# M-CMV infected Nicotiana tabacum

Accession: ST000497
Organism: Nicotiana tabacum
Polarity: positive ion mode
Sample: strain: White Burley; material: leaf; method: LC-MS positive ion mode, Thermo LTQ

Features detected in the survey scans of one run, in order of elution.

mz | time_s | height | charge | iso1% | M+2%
317.3 | 329 | 4.7e4 | - | - | -
626.7 | 329 | 3.0e4 | - | - | -
958.2 | 329 | 2.1e4 | - | - | -
296.2 | 329 | 1.9e4 | - | - | -
344.2 | 329 | 1.8e4 | - | - | -
560.6 | 329 | 7.1e4 | - | - | -
325.2 | 329 | 6.9e4 | - | - | -
322.4 | 329 | 4.0e4 | - | - | -
576.6 | 329 | 3.8e4 | - | - | -
299.2 | 329 | 3.5e4 | - | - | -
627.2 | 329 | 3.2e4 | - | - | -
338.4 | 329 | 2.8e4 | - | - | -
231.2 | 329 | 2.7e4 | - | - | -
319.2 | 329 | 2.5e4 | - | - | -
601.4 | 329 | 2.5e4 | - | - | -
578.7 | 329 | 2.0e4 | - | - | -
215.4 | 329 | 2.0e4 | - | - | -
647.2 | 329 | 1.6e4 | - | - | -
615.1 | 329 | 1.4e4 | - | - | -
397.3 | 329 | 4.0e4 | - | - | -
629.4 | 329 | 3.6e4 | 1 | 38 | -
233.2 | 329 | 2.6e4 | - | - | -
866.8 | 329 | 1.8e4 | - | - | -
407.3 | 329 | 1.7e4 | - | - | -
406.0 | 329 | 1.5e4 | - | - | -
612.5 | 330 | 2.8e4 | 1 | 56 | -
314.4 | 330 | 2.3e4 | - | - | -
879.4 | 330 | 1.9e4 | - | - | -
747.7 | 330 | 1.5e4 | - | - | -
295.4 | 330 | 3.5e4 | - | - | -
776.8 | 330 | 2.1e4 | - | - | -
768.7 | 330 | 1.9e4 | - | - | -
643.4 | 330 | 1.4e4 | 1 | 51 | -
665.7 | 330 | 1.3e4 | - | - | -
745.8 | 331 | 2.7e4 | - | - | -
927.7 | 331 | 1.7e4 | 1 | 83 | -
615.7 | 331 | 1.7e4 | 1 | 63 | -
792.6 | 331 | 1.5e4 | - | - | -
859.8 | 331 | 1.4e4 | - | - | -
127.8 | 331 | 1.4e4 | - | - | -
905.9 | 331 | 5.7e4 | 1 | 64 | -
384.3 | 331 | 4.7e4 | - | - | -
654.3 | 331 | 3.1e4 | - | - | -
867.5 | 331 | 2.8e4 | 1 | 51 | 28
294.6 | 331 | 2.1e4 | - | - | -
666.5 | 331 | 1.8e4 | - | - | -
546.6 | 331 | 1.6e4 | - | - | -
640.5 | 331 | 1.5e4 | - | - | -
445.5 | 332 | 4.0e4 | - | - | -
780.2 | 332 | 2.0e4 | - | - | -
502.5 | 332 | 1.5e4 | - | - | -
671.8 | 332 | 1.5e4 | - | - | -
891.7 | 332 | 1.3e4 | - | - | -
780.7 | 332 | 5.5e4 | 1 | 50 | -
723.7 | 332 | 2.7e4 | 1 | 43 | -
326.3 | 332 | 2.4e4 | - | - | -
881.8 | 332 | 2.3e4 | - | - | -
586.5 | 332 | 2.0e4 | - | - | -
849.7 | 332 | 1.9e4 | - | - | -
836.7 | 332 | 1.9e4 | - | - | -
677.8 | 332 | 1.6e4 | - | - | -
440.2 | 332 | 1.4e4 | - | - | -
414.5 | 332 | 1.3e4 | - | - | -
427.4 | 332 | 1.3e4 | - | - | -
614.7 | 332 | 1.3e4 | - | - | -
641.7 | 332 | 1.9e4 | - | - | -
375.5 | 332 | 1.6e4 | - | - | -
370.4 | 332 | 1.5e4 | - | - | -
837.4 | 333 | 4.8e4 | 1 | 29 | -
958.4 | 333 | 4.0e4 | 1 | 59 | -
328.3 | 333 | 2.9e4 | - | - | -
878.7 | 333 | 2.3e4 | - | - | -
585.6 | 333 | 1.7e4 | - | - | -
668.1 | 333 | 1.6e4 | - | - | -
627.7 | 333 | 1.6e4 | - | - | -
779.7 | 333 | 1.6e4 | - | - | -
968.4 | 333 | 1.4e4 | - | - | -
642.5 | 333 | 1.4e4 | - | - | -
718.8 | 333 | 1.3e4 | - | - | -
288.3 | 333 | 2.4e4 | - | - | -
772.7 | 333 | 2.1e4 | 1 | 61 | -
835.7 | 333 | 1.6e4 | - | - | -
458.4 | 333 | 1.3e4 | - | - | -
479.8 | 334 | 1.7e4 | - | - | -
228.2 | 334 | 1.6e4 | - | - | -
716.3 | 334 | 2.8e4 | - | - | -
999.5 | 335 | 1.7e4 | - | - | -
705.8 | 335 | 3.0e4 | - | - | -
716.6 | 335 | 2.7e4 | 1 | 57 | -
320.3 | 335 | 2.5e4 | - | - | -
857.8 | 335 | 1.5e4 | - | - | -
761.3 | 335 | 2.7e4 | 1 | 55 | -
738.8 | 335 | 2.7e4 | 1 | 65 | -
325.6 | 335 | 1.6e4 | - | - | -
494.0 | 336 | 3.5e4 | - | - | -
905.8 | 336 | 3.3e4 | - | - | -
495.1 | 336 | 2.1e4 | - | - | -
299.3 | 336 | 1.7e4 | - | - | -
763.2 | 336 | 1.7e4 | - | - | -
843.8 | 336 | 1.3e4 | - | - | -
337.3 | 336 | 5.1e4 | - | - | -
122.9 | 336 | 3.2e4 | - | - | -
315.3 | 336 | 2.2e4 | - | - | -
908.8 | 337 | 7.1e4 | - | - | -
880.7 | 337 | 5.3e4 | 1 | 55 | -
628.9 | 337 | 2.8e4 | - | - | -
933.8 | 337 | 2.7e4 | - | - | -
852.8 | 337 | 2.2e4 | - | - | -
278.4 | 337 | 1.8e4 | - | - | -
863.6 | 337 | 1.7e4 | 1 | 67 | -
390.6 | 337 | 1.5e4 | - | - | -
845.7 | 337 | 1.3e4 | - | - | -
888.8 | 337 | 4.9e4 | - | - | -
291.2 | 337 | 3.1e4 | - | - | -
424.4 | 337 | 3.1e4 | - | - | -
313.4 | 337 | 3.0e4 | - | - | -
866.9 | 337 | 2.5e4 | - | - | -
885.0 | 337 | 2.2e4 | - | - | -
706.9 | 337 | 1.8e4 | - | - | -
496.7 | 337 | 1.6e4 | - | - | -
463.5 | 337 | 1.4e4 | - | - | -
512.5 | 337 | 1.3e4 | - | - | -
948.3 | 337 | 1.3e4 | - | - | -
883.7 | 337 | 1.3e4 | - | - | -
292.2 | 338 | 6.9e4 | - | - | -
346.2 | 338 | 5.3e4 | - | - | -
336.3 | 338 | 3.4e4 | - | - | -
351.5 | 338 | 3.1e4 | - | - | -
341.5 | 338 | 2.1e4 | - | - | -
385.5 | 338 | 1.8e4 | - | - | -
372.4 | 338 | 1.7e4 | - | - | -
425.4 | 338 | 1.5e4 | - | - | -
469.7 | 338 | 1.3e4 | - | - | -
429.5 | 338 | 4.0e4 | 1 | 38 | -
879.2 | 338 | 1.8e4 | - | - | -
377.5 | 338 | 1.4e4 | - | - | -
834.6 | 338 | 1.3e4 | - | - | -
330.3 | 339 | 2.8e4 | - | - | -
783.3 | 339 | 1.5e4 | - | - | -
844.6 | 339 | 1.5e4 | - | - | -
331.4 | 339 | 1.4e4 | - | - | -
216.6 | 339 | 1.4e4 | - | - | -
270.4 | 339 | 4.4e4 | - | - | -
666.0 | 339 | 2.7e4 | - | - | -
394.4 | 339 | 2.0e4 | - | - | -
179.4 | 339 | 1.5e4 | - | - | -
352.4 | 339 | 1.4e4 | - | - | -
776.8 | 339 | 1.4e4 | - | - | -
731.8 | 339 | 1.3e4 | - | - | -
443.7 | 339 | 6.7e4 | - | - | -
953.8 | 339 | 6.1e4 | - | - | -
449.6 | 339 | 4.2e4 | 1 | 38 | -
427.4 | 339 | 3.5e4 | 1 | 30 | -
350.4 | 339 | 2.3e4 | - | - | -
355.5 | 339 | 2.0e4 | - | - | -
159.0 | 340 | 4.7e4 | - | - | -
889.8 | 340 | 2.1e4 | - | - | -
613.7 | 340 | 1.8e4 | - | - | -
347.3 | 340 | 1.4e4 | - | - | -
893.1 | 340 | 3.6e4 | - | - | -
787.7 | 340 | 2.4e4 | - | - | -
909.8 | 341 | 5.1e4 | - | - | -
666.4 | 341 | 4.4e4 | - | - | -
868.4 | 341 | 1.5e4 | - | - | -
860.8 | 341 | 1.4e4 | - | - | -
861.8 | 341 | 1.4e4 | - | - | -
653.2 | 341 | 1.3e4 | - | - | -
861.1 | 341 | 1.4e4 | - | - | -
611.6 | 341 | 1.4e4 | - | - | -
271.4 | 342 | 5.2e4 | - | - | -
722.8 | 342 | 3.9e4 | - | - | -
797.9 | 342 | 3.2e4 | 1 | 65 | -
349.5 | 342 | 2.1e4 | - | - | -
983.9 | 342 | 1.8e4 | - | - | -
766.6 | 342 | 1.5e4 | - | - | -
884.0 | 342 | 1.4e4 | - | - | -
300.5 | 342 | 4.7e4 | - | - | -
322.5 | 342 | 2.8e4 | - | - | -
381.4 | 342 | 2.3e4 | 1 | 36 | -
323.5 | 342 | 2.1e4 | - | - | -
617.8 | 342 | 1.7e4 | - | - | -
785.6 | 342 | 1.6e4 | 1 | 78 | -
945.9 | 342 | 1.6e4 | - | - | -
949.8 | 342 | 1.5e4 | - | - | -
857.9 | 342 | 1.4e4 | - | - | -
345.5 | 342 | 1.4e4 | - | - | -
278.5 | 343 | 3.1e4 | - | - | -
915.9 | 343 | 2.9e4 | - | - | -
460.4 | 343 | 1.6e4 | - | - | -
976.6 | 343 | 1.5e4 | - | - | -
767.2 | 343 | 1.4e4 | - | - | -
899.7 | 343 | 1.4e4 | - | - | -
832.2 | 343 | 5.9e4 | 1 | 81 | -
825.9 | 343 | 4.0e4 | - | - | -
946.6 | 343 | 3.4e4 | 1 | 72 | -
907.1 | 343 | 2.8e4 | - | - | -
896.7 | 343 | 2.3e4 | - | - | -
824.8 | 343 | 1.8e4 | - | - | -
819.8 | 343 | 1.7e4 | - | - | -
918.9 | 343 | 1.6e4 | - | - | -
890.7 | 343 | 1.4e4 | - | - | -
979.7 | 343 | 1.3e4 | - | - | -
856.9 | 343 | 1.3e4 | - | - | -
768.4 | 343 | 1.3e4 | - | - | -
256.3 | 343 | 7.1e4 | 1 | 23 | -
311.3 | 343 | 4.1e4 | 1 | 31 | -
612.4 | 343 | 3.8e4 | - | - | -
851.8 | 343 | 3.8e4 | - | - | -
910.7 | 343 | 3.5e4 | 1 | 81 | -
289.3 | 343 | 3.1e4 | - | - | -
916.9 | 343 | 2.7e4 | 1 | 58 | -
829.7 | 343 | 2.6e4 | 1 | 75 | -
822.7 | 343 | 2.2e4 | 1 | 55 | -
703.5 | 343 | 2.1e4 | - | - | -
567.6 | 343 | 1.5e4 | - | - | -
290.3 | 343 | 1.4e4 | - | - | -
905.4 | 344 | 3.1e4 | - | - | -
667.4 | 344 | 2.3e4 | - | - | -
853.9 | 344 | 2.0e4 | 1 | 83 | -
357.4 | 344 | 1.8e4 | - | - | -
705.0 | 344 | 1.8e4 | - | - | -
856.0 | 344 | 1.6e4 | 1 | 83 | -
614.5 | 344 | 1.4e4 | - | - | -
834.2 | 344 | 4.6e4 | 1 | 58 | -
826.8 | 344 | 2.1e4 | - | - | -
820.7 | 344 | 2.0e4 | 1 | 66 | -
447.5 | 344 | 1.7e4 | - | - | -
881.6 | 345 | 3.8e4 | - | - | -
975.5 | 345 | 2.7e4 | - | - | -
448.2 | 345 | 2.6e4 | 1 | 46 | -
813.8 | 345 | 2.0e4 | - | - | -
989.9 | 345 | 1.7e4 | 1 | 45 | -
999.7 | 345 | 1.3e4 | - | - | -
902.7 | 345 | 4.8e4 | - | - | -
635.7 | 346 | 6.1e4 | 1 | 48 | 20
282.3 | 346 | 2.5e4 | - | - | -
296.0 | 346 | 2.1e4 | - | - | -
283.4 | 346 | 1.8e4 | - | - | -
104.9 | 346 | 1.6e4 | - | - | -
998.0 | 346 | 1.4e4 | - | - | -
777.9 | 346 | 6.3e4 | - | - | -
999.1 | 346 | 2.4e4 | - | - | -
160.3 | 346 | 2.2e4 | - | - | -
963.7 | 346 | 2.1e4 | - | - | -
162.2 | 346 | 1.7e4 | - | - | -
774.5 | 346 | 1.6e4 | - | - | -
965.7 | 346 | 1.4e4 | 1 | 65 | -
792.1 | 347 | 1.8e4 | - | - | -
773.3 | 347 | 1.7e4 | - | - | -
947.5 | 347 | 1.6e4 | - | - | -
681.9 | 347 | 1.6e4 | - | - | -
827.9 | 347 | 1.4e4 | - | - | -
216.2 | 347 | 1.3e4 | - | - | -
906.5 | 347 | 3.9e4 | - | - | -
400.3 | 347 | 1.9e4 | 1 | 39 | -
808.9 | 347 | 1.5e4 | 1 | 73 | -
749.6 | 347 | 2.0e4 | 1 | 74 | -
913.8 | 347 | 2.0e4 | - | - | -
363.1 | 347 | 1.8e4 | - | - | -
374.3 | 347 | 1.6e4 | - | - | -
369.4 | 348 | 1.8e4 | - | - | -
749.1 | 348 | 1.4e4 | - | - | -
972.6 | 348 | 1.3e4 | 1 | 78 | -
749.9 | 348 | 2.2e4 | 1 | 68 | -
186.2 | 348 | 1.6e4 | - | - | -
118.1 | 348 | 1.5e4 | - | - | -
879.7 | 349 | 3.2e4 | - | - | -
597.6 | 349 | 2.3e4 | 1 | 44 | -
974.9 | 349 | 1.5e4 | - | - | -
340.5 | 349 | 5.0e4 | - | - | -
914.9 | 349 | 2.1e4 | - | - | -
882.5 | 349 | 1.7e4 | - | - | -
944.0 | 349 | 1.4e4 | - | - | -
592.2 | 349 | 1.4e4 | - | - | -
666.0 | 350 | 2.1e4 | - | - | -
977.9 | 350 | 3.3e4 | 1 | 75 | -
851.6 | 350 | 2.3e4 | - | - | -
826.4 | 350 | 1.7e4 | 1 | 55 | -
930.2 | 350 | 1.6e4 | - | - | -
982.0 | 350 | 1.5e4 | 1 | 88 | -
742.5 | 350 | 3.6e4 | - | - | -
846.5 | 350 | 3.3e4 | 1 | 57 | -
936.7 | 350 | 2.8e4 | - | - | -
764.8 | 351 | 2.8e4 | - | - | -
792.1 | 351 | 1.9e4 | 1 | 63 | -
917.7 | 351 | 1.9e4 | - | - | -
303.6 | 351 | 1.9e4 | - | - | -
922.5 | 351 | 1.6e4 | - | - | -
839.8 | 351 | 1.6e4 | - | - | -
766.1 | 351 | 6.5e4 | - | - | -
360.3 | 351 | 4.6e4 | 1 | 32 | 20
767.5 | 351 | 2.8e4 | 1 | 62 | -
715.6 | 351 | 2.3e4 | - | - | -
364.3 | 351 | 1.8e4 | - | - | -
736.8 | 351 | 1.7e4 | - | - | -
129.0 | 351 | 1.6e4 | - | - | -
388.4 | 351 | 1.5e4 | - | - | -
782.1 | 352 | 4.8e4 | - | - | -
941.9 | 352 | 3.8e4 | 1 | 82 | -
714.6 | 352 | 3.0e4 | - | - | -
366.5 | 352 | 2.9e4 | - | - | -
766.6 | 352 | 2.9e4 | - | - | -
813.8 | 352 | 2.7e4 | 1 | 71 | -
365.4 | 352 | 1.6e4 | - | - | -
469.6 | 352 | 1.3e4 | - | - | -
429.6 | 352 | 3.9e4 | 1 | 47 | -
923.8 | 352 | 2.0e4 | - | - | -
946.6 | 352 | 1.8e4 | 1 | 85 | -
864.2 | 352 | 1.6e4 | - | - | -
647.0 | 352 | 1.6e4 | - | - | -
927.0 | 352 | 1.5e4 | - | - | -
951.9 | 353 | 4.3e4 | 1 | 49 | -
648.2 | 353 | 1.4e4 | - | - | -
916.3 | 353 | 1.3e4 | - | - | -
904.7 | 353 | 5.3e4 | - | - | -
935.9 | 353 | 2.0e4 | - | - | -
793.8 | 353 | 1.6e4 | - | - | -
868.6 | 353 | 1.5e4 | - | - | -
271.2 | 353 | 1.4e4 | - | - | -
786.7 | 353 | 1.4e4 | - | - | -
464.0 | 353 | 1.3e4 | - | - | -
881.1 | 354 | 4.0e4 | 1 | 80 | -
740.6 | 354 | 3.7e4 | - | - | -
849.9 | 354 | 2.9e4 | - | - | -
800.7 | 354 | 2.9e4 | - | - | -
641.9 | 354 | 2.7e4 | - | - | -
946.3 | 354 | 2.3e4 | - | - | -
924.8 | 354 | 2.0e4 | 1 | 66 | -
808.7 | 354 | 1.7e4 | - | - | -
644.4 | 354 | 1.4e4 | 1 | 63 | -
853.9 | 354 | 2.3e4 | 1 | 61 | -
870.7 | 354 | 1.7e4 | - | - | -
790.5 | 354 | 1.4e4 | - | - | -
666.5 | 354 | 3.3e4 | - | - | -
878.8 | 354 | 2.4e4 | - | - | -
985.0 | 354 | 1.4e4 | - | - | -
669.4 | 355 | 2.7e4 | - | - | -
811.8 | 355 | 2.3e4 | 1 | 74 | -
931.8 | 355 | 2.1e4 | 1 | 69 | -
929.8 | 355 | 1.7e4 | 1 | 72 | -
891.9 | 355 | 1.4e4 | 1 | 80 | -
673.8 | 355 | 1.3e4 | - | - | -
432.4 | 356 | 5.0e4 | 1 | 30 | -
905.8 | 356 | 4.3e4 | - | - | -
437.6 | 356 | 3.4e4 | 1 | 39 | 17
295.2 | 356 | 2.6e4 | - | - | -
869.8 | 356 | 2.2e4 | - | - | -
568.5 | 356 | 2.1e4 | 1 | 50 | -
975.0 | 356 | 1.9e4 | - | - | -
976.5 | 356 | 1.4e4 | - | - | -
884.7 | 356 | 1.3e4 | - | - | -
705.0 | 356 | 1.7e4 | - | - | -
879.7 | 357 | 4.2e4 | - | - | -
880.5 | 357 | 4.1e4 | - | - | -
668.4 | 357 | 3.7e4 | - | - | -
863.6 | 357 | 1.4e4 | - | - | -
685.7 | 357 | 5.5e4 | 1 | 49 | 22
679.6 | 357 | 4.8e4 | - | - | -
765.7 | 357 | 2.3e4 | - | - | -
785.8 | 357 | 1.6e4 | - | - | -
369.4 | 358 | 2.3e4 | - | - | -
825.6 | 358 | 1.7e4 | - | - | -
806.8 | 358 | 4.9e4 | 1 | 50 | -
682.6 | 358 | 4.8e4 | 1 | 50 | -
284.5 | 358 | 4.3e4 | - | - | -
744.6 | 358 | 1.4e4 | 1 | 70 | -
300.7 | 358 | 1.3e4 | - | - | -
892.7 | 358 | 1.3e4 | - | - | -
961.8 | 359 | 3.2e4 | 1 | 63 | -
758.3 | 359 | 1.3e4 | - | - | -
865.3 | 359 | 2.4e4 | 1 | 63 | -
881.6 | 359 | 2.1e4 | - | - | -
294.7 | 359 | 1.3e4 | - | - | -
790.9 | 359 | 1.3e4 | - | - | -
536.1 | 359 | 1.9e4 | 1 | 53 | -
413.4 | 360 | 6.8e4 | - | - | -
407.8 | 360 | 3.2e4 | - | - | -
933.5 | 360 | 2.7e4 | - | - | -
406.6 | 360 | 1.7e4 | - | - | -
597.7 | 360 | 1.3e4 | 1 | 50 | -
613.7 | 360 | 2.6e4 | - | - | -
843.2 | 360 | 1.6e4 | - | - | -
592.6 | 360 | 1.6e4 | - | - | -
412.6 | 361 | 1.5e4 | - | - | -
371.3 | 361 | 2.2e4 | - | - | -
105.1 | 361 | 2.2e4 | - | - | -
160.3 | 361 | 1.5e4 | - | - | -
372.4 | 361 | 1.3e4 | - | - | -
871.3 | 361 | 1.3e4 | - | - | -
713.7 | 362 | 3.8e4 | - | - | -
359.3 | 362 | 2.8e4 | - | - | -
636.5 | 362 | 1.4e4 | - | - | -
769.8 | 362 | 6.8e4 | - | - | -
805.1 | 362 | 3.7e4 | - | - | -
741.2 | 362 | 3.7e4 | - | - | -
844.2 | 362 | 1.7e4 | - | - | -
591.5 | 362 | 1.4e4 | - | - | -
658.5 | 362 | 4.8e4 | - | - | -
667.7 | 362 | 3.2e4 | - | - | -
223.9 | 362 | 1.7e4 | - | - | -
